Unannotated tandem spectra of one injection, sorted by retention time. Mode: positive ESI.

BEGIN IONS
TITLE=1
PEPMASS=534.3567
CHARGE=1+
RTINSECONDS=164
432.1913 9
433.1866 18
488.3895 22
489.2474 100
489.8492 5
517.2075 31
END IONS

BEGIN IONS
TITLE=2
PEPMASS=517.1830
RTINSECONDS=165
359.2390 6
360.1015 100
363.2776 7
392.3463 22
436.2634 9
454.2865 13
471.3932 6
472.2513 28
473.2628 4
485.3362 5
499.2551 28
500.3413 8
END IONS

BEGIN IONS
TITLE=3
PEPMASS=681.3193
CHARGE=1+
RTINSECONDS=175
194.9259 100
341.2417 6
395.3784 6
496.2469 12
538.5539 6
618.4314 7
636.4341 14
646.4855 5
649.4462 4
662.4883 5
663.3575 35
664.5056 10
END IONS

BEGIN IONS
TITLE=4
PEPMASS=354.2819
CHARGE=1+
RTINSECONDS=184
103.0432 100
175.0226 66
336.2415 7
337.1811 32
END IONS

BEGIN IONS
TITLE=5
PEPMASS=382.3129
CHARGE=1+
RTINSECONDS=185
103.0266 100
175.0472 42
284.2075 6
319.1653 6
337.0670 15
338.1541 11
364.2076 20
365.2983 13
END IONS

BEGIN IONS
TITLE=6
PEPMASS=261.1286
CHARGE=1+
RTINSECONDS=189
147.0304 22
166.1247 17
173.1292 27
177.0954 11
195.1291 14
205.1096 12
216.0226 13
217.0742 12
219.0504 15
229.0663 47
231.0664 48
243.0960 100
244.1225 30
261.1318 57
END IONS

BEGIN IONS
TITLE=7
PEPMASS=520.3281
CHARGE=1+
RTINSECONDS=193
345.0472 6
356.0871 13
356.9611 5
438.0048 14
439.0982 18
502.3648 7
503.3255 100
END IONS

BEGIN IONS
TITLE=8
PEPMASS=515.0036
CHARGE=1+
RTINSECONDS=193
104.9917 35
186.9938 100
268.9962 46
END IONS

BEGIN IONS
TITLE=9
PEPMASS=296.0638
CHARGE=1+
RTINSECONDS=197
104.1064 100
236.9906 67
296.0637 60
END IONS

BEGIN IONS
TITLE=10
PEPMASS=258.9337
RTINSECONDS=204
94.8973 100
136.9857 21
149.1230 14
160.9368 8
163.0276 10
175.2270 7
176.9265 30
187.0623 12
189.1865 7
193.0690 7
215.1717 18
231.2673 6
241.0086 12
243.0890 12
END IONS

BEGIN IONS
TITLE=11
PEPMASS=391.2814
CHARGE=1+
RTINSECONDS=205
113.0247 34
148.9336 100
166.9317 19
261.0032 27
279.0868 96
292.8764 6
END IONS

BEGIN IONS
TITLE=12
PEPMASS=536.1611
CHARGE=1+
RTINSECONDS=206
149.0436 47
167.0541 18
176.8740 6
221.0823 10
223.0620 9
225.0407 4
239.0930 6
281.0489 55
299.0593 100
341.0153 7
344.9738 21
359.0254 16
415.0335 41
END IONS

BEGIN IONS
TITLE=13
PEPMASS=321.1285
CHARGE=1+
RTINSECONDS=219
113.1017 11
130.1447 10
149.1423 8
165.1981 8
167.0527 8
208.9778 14
235.0696 12
260.9722 35
275.1730 11
277.1729 21
285.1623 11
288.9831 19
303.1548 100
304.1526 13
END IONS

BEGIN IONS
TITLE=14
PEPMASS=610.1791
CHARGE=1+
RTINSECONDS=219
133.0850 4
149.0437 16
167.0544 7
221.0826 24
239.0931 15
281.0490 14
285.0076 31
299.0599 22
344.9746 6
355.0674 100
400.9816 11
415.0334 10
418.9906 8
END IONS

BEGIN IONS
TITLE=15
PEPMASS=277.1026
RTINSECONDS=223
169.0681 6
193.2046 10
203.1124 31
217.1881 8
218.0669 12
233.0174 7
235.1978 8
241.2151 15
245.0510 14
247.0377 28
249.2800 10
259.0891 100
260.1530 48
261.1674 8
END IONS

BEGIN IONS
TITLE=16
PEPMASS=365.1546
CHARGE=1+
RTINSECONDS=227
242.9140 13
252.0973 11
269.0371 12
283.1484 14
301.2230 18
302.1588 13
320.2709 19
321.0988 18
322.2246 12
329.3199 13
333.2006 37
347.1573 100
348.2209 23
356.2138 11
END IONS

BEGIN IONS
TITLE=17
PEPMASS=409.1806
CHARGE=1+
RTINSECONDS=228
190.9634 14
217.0226 23
229.0329 10
306.9828 15
326.8886 25
349.0800 37
352.0926 15
364.2075 100
365.1361 24
365.8946 12
377.1628 20
379.6822 14
391.1208 73
392.0060 63
END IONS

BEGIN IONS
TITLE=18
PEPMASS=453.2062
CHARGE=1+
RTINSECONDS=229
91.8599 2
128.9527 4
144.9270 5
234.1216 3
251.1488 6
278.9641 2
394.8214 2
435.3262 7
453.2064 100
END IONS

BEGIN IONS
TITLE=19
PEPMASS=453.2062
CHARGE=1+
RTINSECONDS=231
251.2282 29
336.7558 11
368.4132 13
370.9603 27
392.9899 17
393.7744 16
395.2297 18
408.8628 35
412.1895 10
421.2137 20
435.0659 100
436.5136 18
444.2922 19
445.9686 24
END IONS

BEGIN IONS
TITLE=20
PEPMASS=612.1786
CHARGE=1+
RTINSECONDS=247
221.0408 7
355.0201 65
356.0645 27
357.0658 100
371.1400 9
373.1247 8
393.4792 11
419.8145 11
421.0262 6
472.8894 6
579.1414 8
594.1043 9
595.1483 12
599.5443 14
END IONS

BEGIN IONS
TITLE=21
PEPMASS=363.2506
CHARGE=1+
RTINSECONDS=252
99.0918 45
149.0319 31
247.1007 100
263.2011 6
265.0573 25
299.2613 14
303.0700 6
305.0641 11
309.1557 5
318.1786 11
319.1013 6
345.0953 56
346.0826 27
347.0902 5
END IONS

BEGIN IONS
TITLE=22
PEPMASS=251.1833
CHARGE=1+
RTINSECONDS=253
115.0142 8
117.0197 100
120.0813 27
135.1741 11
154.0570 11
173.1324 8
175.0121 74
180.1287 19
193.0414 7
205.1530 8
215.2046 8
219.0614 8
233.1641 67
234.1417 15
END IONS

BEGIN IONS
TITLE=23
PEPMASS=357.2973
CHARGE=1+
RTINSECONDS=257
113.1251 11
115.0588 62
133.0313 33
226.9206 11
245.1893 100
247.2823 11
265.2414 20
283.1476 14
297.9312 11
312.1631 32
313.1619 14
313.9359 14
339.1779 74
340.1371 62
END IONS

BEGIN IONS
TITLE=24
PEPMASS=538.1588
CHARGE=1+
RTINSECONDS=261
149.0438 72
151.0406 16
167.0544 26
184.0732 13
281.0500 45
282.0504 22
283.0461 41
299.0595 86
300.0600 38
301.0568 100
344.9719 15
346.9713 36
361.0226 20
417.0317 62
END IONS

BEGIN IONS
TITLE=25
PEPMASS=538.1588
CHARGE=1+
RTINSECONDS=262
281.1073 8
282.0898 4
283.0278 13
505.1472 32
520.1747 10
521.1890 100
END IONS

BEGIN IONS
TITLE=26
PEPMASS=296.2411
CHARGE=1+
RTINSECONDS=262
95.0846 46
103.0388 48
124.1096 52
128.9522 54
133.0857 36
138.1267 93
153.1348 52
213.1573 65
214.9521 76
238.2516 55
250.2150 56
254.1376 47
254.8659 100
272.8737 39
END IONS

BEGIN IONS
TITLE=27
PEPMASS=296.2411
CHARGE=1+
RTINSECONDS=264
170.1282 6
180.0944 9
189.0447 6
194.1007 9
213.1407 26
236.2611 14
237.0432 6
240.1521 8
251.1659 35
255.7374 9
261.0051 12
268.2421 9
278.2263 100
279.1946 96
END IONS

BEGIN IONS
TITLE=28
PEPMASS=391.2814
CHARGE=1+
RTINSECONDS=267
71.0811 14
113.1041 37
148.9707 100
166.9725 25
261.1750 28
279.0662 88
346.1931 4
346.8762 4
373.3329 9
374.1970 7
END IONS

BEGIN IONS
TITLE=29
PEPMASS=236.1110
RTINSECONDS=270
123.9916 5
159.0327 100
195.0499 8
218.1261 15
219.0696 13
END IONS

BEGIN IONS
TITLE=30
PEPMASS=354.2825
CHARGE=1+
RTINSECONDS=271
103.0620 100
175.0423 93
266.9956 6
309.1715 87
312.0929 4
318.3195 5
319.2872 5
336.1524 32
337.2525 45
END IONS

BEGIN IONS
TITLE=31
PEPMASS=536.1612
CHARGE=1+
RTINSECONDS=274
149.0437 45
167.0542 15
221.0825 9
223.0620 9
239.0929 7
281.0490 51
299.0595 100
341.0166 6
344.9739 22
359.0255 16
415.0338 39
END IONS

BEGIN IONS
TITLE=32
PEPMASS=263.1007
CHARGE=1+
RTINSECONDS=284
125.1263 8
134.9927 8
137.1105 11
151.0948 11
165.0411 7
203.0544 19
207.1022 12
219.1471 7
221.8925 7
231.1034 8
235.0094 9
236.1079 8
245.0858 100
246.1464 26
END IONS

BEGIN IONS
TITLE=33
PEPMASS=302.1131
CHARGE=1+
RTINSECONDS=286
93.1184 6
126.1032 8
128.9523 14
139.1214 11
141.1259 7
161.0779 5
167.9594 6
241.2339 12
243.1573 29
276.8873 100
END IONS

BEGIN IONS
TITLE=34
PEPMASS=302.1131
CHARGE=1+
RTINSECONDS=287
141.1040 27
198.2534 23
203.1700 21
220.9880 31
239.1474 38
242.2796 46
243.0902 24
257.0840 90
257.8411 13
270.3265 29
274.2528 15
279.2141 14
284.0729 100
285.1984 85
END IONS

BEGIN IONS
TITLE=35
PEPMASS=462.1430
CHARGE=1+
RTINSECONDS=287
100.9108 28
113.0293 29
123.0787 34
144.9264 36
152.1516 26
228.7572 27
256.2201 24
269.0370 27
280.8250 27
348.0765 27
359.0262 100
418.9639 24
437.7950 30
END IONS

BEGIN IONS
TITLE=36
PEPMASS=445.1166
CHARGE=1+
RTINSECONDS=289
382.2406 4
426.9556 12
428.3584 13
429.0691 100
430.0333 4
END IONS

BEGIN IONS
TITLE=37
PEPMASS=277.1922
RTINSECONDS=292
95.0527 14
98.9747 51
104.0524 48
113.0577 14
146.1169 18
149.0217 24
149.1304 16
164.0725 100
217.0951 55
217.1352 17
218.8639 16
259.1227 18
259.2021 18
END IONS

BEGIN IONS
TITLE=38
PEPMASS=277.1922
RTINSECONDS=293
146.0374 20
163.1257 21
164.0808 35
172.0674 9
203.0952 71
217.1644 27
221.2286 10
228.2155 12
233.0147 12
235.0428 16
236.7973 16
245.2092 30
259.0895 100
260.0648 38
END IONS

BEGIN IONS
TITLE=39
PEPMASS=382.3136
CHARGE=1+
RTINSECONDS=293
103.0746 100
128.9520 28
138.9110 18
145.8206 15
270.1703 18
364.2407 18
382.3161 71
END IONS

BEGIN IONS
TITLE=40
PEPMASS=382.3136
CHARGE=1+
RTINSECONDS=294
103.0837 88
163.1035 12
175.0795 44
247.2270 23
259.1505 12
284.2740 19
301.0964 14
322.0648 16
323.2369 19
337.1077 100
337.8673 14
346.3870 19
364.3222 78
365.2443 78
END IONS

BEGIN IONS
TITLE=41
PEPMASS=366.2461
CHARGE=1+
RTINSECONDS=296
97.0639 10
128.9524 29
144.9272 11
246.1830 37
247.1868 100
263.2098 19
264.2126 83
284.0299 6
284.8372 14
284.8642 22
285.0298 6
300.0196 6
328.0940 5
336.9715 6
END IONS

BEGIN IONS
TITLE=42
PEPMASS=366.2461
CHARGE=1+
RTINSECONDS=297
246.2608 17
247.1414 88
247.7705 20
264.1627 38
264.8746 22
289.1158 100
303.0735 32
306.2008 24
309.1537 34
321.1907 59
334.2887 62
340.0830 17
348.1780 94
349.2046 70
END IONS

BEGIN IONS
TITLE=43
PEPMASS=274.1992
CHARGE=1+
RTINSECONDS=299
169.0070 5
228.2072 6
229.1261 30
233.0511 7
256.0682 42
257.0046 100
257.8375 7
END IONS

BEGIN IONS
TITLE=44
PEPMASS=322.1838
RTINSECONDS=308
154.1176 6
170.2144 5
196.1833 21
262.2454 4
264.1352 5
277.0815 100
290.2004 6
304.2025 62
305.0927 7
END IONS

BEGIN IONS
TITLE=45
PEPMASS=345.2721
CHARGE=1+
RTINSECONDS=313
234.0996 22
262.9165 13
285.2175 17
286.2071 9
287.0905 18
288.1790 12
299.2431 9
300.2362 44
301.0162 13
302.9829 18
309.3011 15
316.8849 9
327.2192 100
328.1520 16
END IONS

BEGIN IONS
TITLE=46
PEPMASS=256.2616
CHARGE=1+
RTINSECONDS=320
99.1102 7
117.1259 9
149.1599 11
159.0391 39
182.0041 9
196.1997 9
198.1521 22
211.8594 15
224.0655 22
225.9545 9
228.2089 14
229.1113 11
238.1672 100
239.1062 41
END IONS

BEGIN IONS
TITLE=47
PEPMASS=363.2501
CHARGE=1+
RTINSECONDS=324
99.1319 38
125.0876 4
149.0320 29
217.9738 4
247.0033 100
265.1631 14
303.0660 7
304.7722 7
317.2281 4
318.1899 12
319.1989 6
320.0307 6
345.1809 37
346.0951 15
END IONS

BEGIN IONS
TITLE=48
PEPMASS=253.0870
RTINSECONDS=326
127.1264 4
137.9349 22
174.9598 5
178.0186 23
189.0908 5
193.0428 7
195.0858 5
196.1923 40
197.2303 6
211.0779 17
217.1484 15
235.1466 100
236.2433 29
END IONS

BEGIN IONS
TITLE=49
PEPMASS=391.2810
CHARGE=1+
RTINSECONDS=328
71.0874 12
113.0417 35
148.9309 98
166.9639 15
261.1494 14
279.0284 100
373.1124 8
374.2182 7
END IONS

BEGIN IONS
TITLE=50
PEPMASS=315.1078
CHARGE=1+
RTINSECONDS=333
173.1007 6
187.0771 6
231.1268 6
255.1482 29
269.2589 7
270.2281 19
273.2572 6
279.3450 7
283.1416 37
287.3112 9
297.1430 100
298.1873 10
298.8864 5
300.1613 5
END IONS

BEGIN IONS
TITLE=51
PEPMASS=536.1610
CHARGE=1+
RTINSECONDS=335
149.0437 43
167.0543 16
221.0825 11
223.0619 9
239.0935 6
281.0490 49
299.0594 100
341.0154 6
344.9738 22
359.0254 13
415.0339 35
END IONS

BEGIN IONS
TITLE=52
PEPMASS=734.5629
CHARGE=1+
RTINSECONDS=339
184.0655 100
538.4099 7
549.5287 13
636.8995 6
642.7743 5
671.5371 5
688.6588 6
689.4248 7
690.8989 19
703.2334 13
709.0414 5
716.2603 9
717.3818 32
726.3706 5
END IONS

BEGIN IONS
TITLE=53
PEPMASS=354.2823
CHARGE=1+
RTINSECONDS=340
103.0452 100
175.0281 65
295.1240 4
309.2070 8
336.2270 11
337.1520 46
END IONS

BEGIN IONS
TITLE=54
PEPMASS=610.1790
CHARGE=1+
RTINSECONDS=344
149.0437 12
167.0545 6
221.0826 24
239.0928 16
281.0489 12
285.0077 31
299.0598 20
344.9733 7
355.0673 100
400.9824 7
415.0333 8
418.9923 9
END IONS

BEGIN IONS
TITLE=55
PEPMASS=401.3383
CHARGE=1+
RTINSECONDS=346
175.1065 5
189.1292 5
217.2069 7
247.2272 7
253.2131 7
257.1633 5
271.1001 6
355.3998 8
356.2918 4
357.1058 10
365.3348 33
366.2986 6
383.2596 100
384.3398 24
END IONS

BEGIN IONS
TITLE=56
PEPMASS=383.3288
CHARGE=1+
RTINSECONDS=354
103.1310 12
123.1085 10
157.1384 14
163.0856 34
175.9743 10
191.1991 10
239.1544 8
247.2615 62
285.2668 9
301.3665 8
325.1525 8
338.2864 15
347.3043 8
365.2862 100
END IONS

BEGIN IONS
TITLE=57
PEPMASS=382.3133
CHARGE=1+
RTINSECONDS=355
103.0750 100
175.0995 55
232.0461 8
250.1162 10
284.2465 25
305.1904 8
319.1501 13
322.2159 8
323.0616 15
337.0994 53
337.9363 8
347.2752 11
364.2531 54
365.2650 43
END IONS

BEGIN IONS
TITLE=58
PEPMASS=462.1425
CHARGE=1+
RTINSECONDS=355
100.1114 33
106.9008 22
113.9526 19
339.9093 24
342.0681 19
347.3990 21
359.0254 100
401.4127 22
403.3970 23
END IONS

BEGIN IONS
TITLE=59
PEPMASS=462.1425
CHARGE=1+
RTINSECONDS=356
385.4202 5
399.2814 8
417.1931 6
444.2572 13
445.1006 100
END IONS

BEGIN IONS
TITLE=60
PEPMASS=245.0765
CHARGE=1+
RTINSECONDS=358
121.1004 4
128.9526 100
133.0997 8
144.9264 11
162.9282 7
175.1474 4
185.0590 10
189.1617 8
203.0692 4
217.0836 9
227.1049 5
227.1410 6
245.0793 20
END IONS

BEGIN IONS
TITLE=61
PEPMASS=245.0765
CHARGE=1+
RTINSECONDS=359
118.0718 46
135.0609 32
141.0619 24
154.8394 16
157.1355 17
171.0607 21
177.1423 16
185.2014 33
185.9877 45
189.0895 16
203.0901 45
213.2294 29
217.1890 49
227.1895 100
END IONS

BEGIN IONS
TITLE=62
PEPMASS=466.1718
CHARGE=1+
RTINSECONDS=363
90.9244 4
91.9252 5
126.8717 4
166.9533 4
167.0776 4
225.1765 5
239.7526 4
316.9799 5
337.0207 30
356.0753 5
389.3824 5
393.0837 100
449.1472 9
END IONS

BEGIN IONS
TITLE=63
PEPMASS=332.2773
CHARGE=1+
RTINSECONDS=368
113.1439 7
254.1118 7
269.2212 100
270.0434 6
272.3424 5
273.1532 7
274.1561 5
276.0686 5
286.3462 7
287.1166 62
290.3113 28
297.2520 5
314.0887 45
315.2492 15
END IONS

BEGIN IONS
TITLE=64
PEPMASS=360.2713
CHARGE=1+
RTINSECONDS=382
85.0344 15
144.9642 29
146.0584 11
151.0151 7
181.1221 22
199.1341 12
255.0818 8
283.1209 42
297.2084 46
301.1406 100
302.3044 19
315.0880 66
342.1950 30
343.1505 39
END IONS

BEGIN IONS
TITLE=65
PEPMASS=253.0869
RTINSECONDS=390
59.0816 5
138.1381 17
177.0528 4
178.1229 9
192.9531 7
196.1075 41
207.1815 10
209.1342 5
210.8729 18
217.1654 17
235.1710 100
236.1832 31
END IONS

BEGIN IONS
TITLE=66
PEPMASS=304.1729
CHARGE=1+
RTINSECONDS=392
113.0114 11
245.1245 5
286.1775 14
287.0961 100
END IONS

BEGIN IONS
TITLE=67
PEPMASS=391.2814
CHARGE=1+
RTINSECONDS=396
113.0584 28
148.9425 96
166.9679 18
260.9956 27
279.0889 100
373.3121 6
END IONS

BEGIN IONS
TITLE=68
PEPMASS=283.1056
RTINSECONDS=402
169.2211 4
209.2579 4
223.0478 16
229.1441 7
237.2051 11
239.1341 6
241.0433 26
242.0963 11
247.2477 14
248.2786 7
265.1478 100
266.1699 13
END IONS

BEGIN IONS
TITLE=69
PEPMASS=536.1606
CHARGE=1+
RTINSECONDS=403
149.0437 48
167.0542 15
184.0722 4
221.0825 10
223.0617 9
239.0935 6
281.0489 55
299.0595 100
341.0157 5
344.9741 23
359.0257 14
415.0338 40
END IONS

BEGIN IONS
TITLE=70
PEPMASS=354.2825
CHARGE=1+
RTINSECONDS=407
103.0657 100
175.0859 59
309.2074 5
336.0580 7
337.1752 34
END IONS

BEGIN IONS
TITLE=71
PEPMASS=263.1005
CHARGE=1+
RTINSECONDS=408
147.1150 5
151.1350 10
161.1028 12
165.1493 7
203.1282 11
207.2186 10
217.2363 12
219.1374 12
221.1306 14
222.2773 7
227.1516 9
231.1158 10
245.2179 100
246.1847 6
END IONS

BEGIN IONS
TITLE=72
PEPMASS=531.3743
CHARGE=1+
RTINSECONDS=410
353.2762 19
449.0241 34
454.4810 24
470.9312 30
471.9658 34
473.4169 26
486.6721 100
487.3869 19
494.0916 21
495.8775 29
500.7744 22
505.0544 22
513.3216 72
514.2483 29
END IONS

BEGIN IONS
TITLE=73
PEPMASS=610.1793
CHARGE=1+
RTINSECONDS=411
149.0437 15
167.0540 5
221.0825 26
239.0929 15
281.0486 12
285.0073 33
299.0591 19
344.9731 6
355.0671 100
400.9810 10
415.0331 9
418.9915 10
END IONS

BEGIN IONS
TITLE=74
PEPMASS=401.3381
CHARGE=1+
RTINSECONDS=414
175.1786 6
243.2043 4
247.2813 5
257.2468 4
275.1693 5
355.2572 7
356.8591 8
365.3079 30
366.3496 10
383.3130 100
384.4220 16
END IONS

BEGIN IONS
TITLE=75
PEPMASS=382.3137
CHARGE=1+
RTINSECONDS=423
103.0687 100
175.1156 30
247.1113 22
284.2545 26
319.2333 14
322.0428 12
323.0034 23
337.2442 18
337.9298 9
339.0376 15
346.3449 9
347.1139 13
364.2434 51
365.1942 44
END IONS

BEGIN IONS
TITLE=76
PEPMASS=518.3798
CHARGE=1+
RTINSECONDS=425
280.3153 30
387.3333 26
397.1740 22
403.2275 27
436.4340 30
455.2801 26
458.8918 42
473.3633 64
474.5660 49
483.1981 39
484.3948 21
500.1333 100
501.2318 59
509.7891 23
END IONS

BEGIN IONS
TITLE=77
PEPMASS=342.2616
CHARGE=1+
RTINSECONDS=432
85.0683 14
163.1397 12
181.1757 17
243.0115 4
279.1433 6
282.2322 5
283.1494 100
284.1865 12
297.1472 27
298.8414 4
299.9878 8
324.1427 6
325.1418 11
END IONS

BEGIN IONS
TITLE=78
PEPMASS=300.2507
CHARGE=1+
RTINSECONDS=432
98.9748 5
124.0735 4
146.8967 4
212.1619 4
234.9582 5
237.1838 9
240.9850 35
258.9563 7
258.9952 100
276.9681 29
277.0072 9
END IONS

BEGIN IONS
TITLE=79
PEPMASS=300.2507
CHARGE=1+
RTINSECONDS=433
240.9845 9
241.9720 6
254.2584 5
255.1151 100
256.7663 4
258.9753 5
282.1643 15
283.0533 16
END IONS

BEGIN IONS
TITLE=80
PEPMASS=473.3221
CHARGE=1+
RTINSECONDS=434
185.2059 12
373.0495 10
383.1491 9
391.2741 21
409.3143 37
411.2645 9
413.0305 21
415.1005 18
417.2668 15
427.3502 21
429.8665 18
437.2884 70
455.2213 100
456.1782 22
END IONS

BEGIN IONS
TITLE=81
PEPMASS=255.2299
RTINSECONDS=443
171.1169 4
195.1591 13
196.1983 5
209.1566 11
219.1930 25
227.2113 6
237.1317 100
238.1873 18
END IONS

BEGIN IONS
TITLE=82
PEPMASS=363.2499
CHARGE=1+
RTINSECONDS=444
99.1127 42
149.0292 27
234.1241 8
247.1199 100
265.1511 19
275.1110 10
303.1603 13
304.0206 12
305.1509 11
318.3208 13
318.9334 14
327.2521 13
345.1920 64
346.1836 12
END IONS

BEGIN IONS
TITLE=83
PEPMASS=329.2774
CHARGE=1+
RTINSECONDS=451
98.9835 100
104.9917 5
128.9525 12
187.0739 5
187.1103 12
269.1898 4
END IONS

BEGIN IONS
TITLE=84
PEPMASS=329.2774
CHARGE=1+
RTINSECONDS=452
175.0261 13
176.9593 9
227.0749 7
251.0294 56
252.9514 100
255.1224 8
268.9580 10
271.2148 7
284.1342 11
285.0706 9
286.0764 9
287.0218 10
311.2276 48
312.3269 11
END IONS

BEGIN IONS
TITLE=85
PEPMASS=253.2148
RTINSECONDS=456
125.1374 5
138.0706 16
155.0536 5
178.1426 12
193.1596 16
194.1908 5
195.1359 4
196.0994 38
197.0209 5
207.2404 4
211.0095 10
217.1666 17
235.1151 100
236.1274 24
END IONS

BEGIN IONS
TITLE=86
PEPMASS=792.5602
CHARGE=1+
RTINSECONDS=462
605.5717 13
606.6378 16
607.5905 100
651.5879 9
END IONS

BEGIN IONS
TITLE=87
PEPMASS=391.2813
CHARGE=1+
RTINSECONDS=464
113.0868 28
148.9210 89
166.9614 21
261.0322 25
279.0582 100
346.3343 6
373.1666 9
END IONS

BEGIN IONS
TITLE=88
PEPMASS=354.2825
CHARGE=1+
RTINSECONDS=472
103.0739 100
175.0404 68
309.2745 5
336.2339 10
337.1842 33
END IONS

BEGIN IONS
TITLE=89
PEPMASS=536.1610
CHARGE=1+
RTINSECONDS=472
149.0437 44
167.0541 14
221.0825 8
223.0618 8
239.0927 6
281.0490 51
299.0593 100
341.0147 6
344.9738 20
359.0258 14
415.0337 39
END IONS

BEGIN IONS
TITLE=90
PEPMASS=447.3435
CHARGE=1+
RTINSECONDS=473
149.0222 6
269.1881 6
344.1842 6
345.1560 5
346.1654 27
374.1959 11
389.2194 100
391.1044 42
END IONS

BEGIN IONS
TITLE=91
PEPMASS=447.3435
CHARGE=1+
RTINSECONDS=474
141.0641 25
269.1926 8
289.1433 24
307.2418 10
389.2061 100
390.2926 6
391.1246 18
392.1006 5
403.1459 5
429.1506 7
431.1684 12
END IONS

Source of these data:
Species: Mus musculus
Preparation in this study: Modified Folch chloroform-methanol-water extraction; lipid layer in methanol; nanoUPLC HSS T3 column, 90 min gradient; Velos Orbitrap, HCD and CID, positive mode.
Study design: Lipidomics of mouse lungs during normal postnatal development, comparing post-natal day 7, day 14 and adult animals. Lipid fractions from a modified Folch extraction were analysed by LC-MS/MS.
Method: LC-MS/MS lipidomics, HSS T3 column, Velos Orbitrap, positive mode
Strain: C57BL/6J
Material: lung
Study: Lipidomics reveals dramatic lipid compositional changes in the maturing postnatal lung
